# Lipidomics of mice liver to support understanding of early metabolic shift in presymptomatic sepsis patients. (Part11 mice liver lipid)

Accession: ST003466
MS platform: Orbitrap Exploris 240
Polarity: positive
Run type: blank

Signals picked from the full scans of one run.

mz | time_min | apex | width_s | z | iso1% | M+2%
687.507 | 15.06 | 1.2e5 | 12 | - | - | -
806.594 | 15.06 | 9.3e4 | 7 | - | - | -
803.589 | 15.06 | 8.0e4 | 10 | - | - | -
604.790 | 15.06 | 6.8e4 | 49 | - | - | -
714.528 | 15.06 | 6.7e4 | 3 | - | - | -
672.491 | 15.06 | 6.6e4 | 17 | - | - | -
783.574 | 15.06 | 6.5e4 | 5 | - | - | -
757.887 | 15.06 | 6.4e4 | 4 | - | - | -
789.481 | 15.06 | 5.9e4 | 4 | - | - | -
648.562 | 15.06 | 5.8e4 | 10 | - | - | -
922.310 | 15.08 | 1.2e5 | 4 | - | - | -
1043.274 | 15.08 | 5.7e4 | 3 | - | - | -
673.415 | 15.08 | 5.6e4 | 13 | - | - | -
403.353 | 15.08 | 5.3e4 | 9 | - | - | -
1420.163 | 15.08 | 5.1e4 | 6 | - | - | -
744.549 | 15.08 | 5.1e4 | 3 | - | - | -
921.312 | 15.09 | 1.2e5 | 7 | - | - | -
920.312 | 15.09 | 1.1e5 | 6 | - | - | -
850.625 | 15.09 | 8.3e4 | 5 | - | - | -
477.301 | 15.09 | 7.6e4 | 20 | - | - | -
985.729 | 15.09 | 6.9e4 | 7 | - | - | -
799.587 | 15.09 | 6.2e4 | 8 | - | - | -
937.571 | 15.09 | 5.7e4 | 12 | - | - | -
914.679 | 15.09 | 5.6e4 | 6 | - | - | -
510.400 | 15.10 | 8.5e4 | 19 | - | - | -
696.686 | 15.10 | 7.4e4 | 6 | - | - | -
765.572 | 15.10 | 7.3e4 | 9 | - | - | -
391.284 | 15.10 | 6.4e4 | 9 | - | - | -
834.613 | 15.10 | 5.5e4 | 7 | - | - | -
408.919 | 15.10 | 5.4e4 | 8 | - | - | -
500.321 | 15.10 | 5.0e4 | 17 | - | - | -
978.761 | 15.10 | 4.7e4 | 3 | - | - | -
483.409 | 15.11 | 9.4e4 | 105 | - | - | -
818.276 | 15.11 | 8.1e4 | 11 | - | - | -
836.618 | 15.11 | 8.0e4 | 12 | - | - | -
576.535 | 15.11 | 8.0e4 | 24 | - | - | -
578.437 | 15.11 | 6.5e4 | 35 | - | - | -
549.918 | 15.11 | 6.3e4 | 17 | - | - | -
675.507 | 15.11 | 5.9e4 | 5 | - | - | -
840.626 | 15.11 | 5.6e4 | 6 | - | - | -
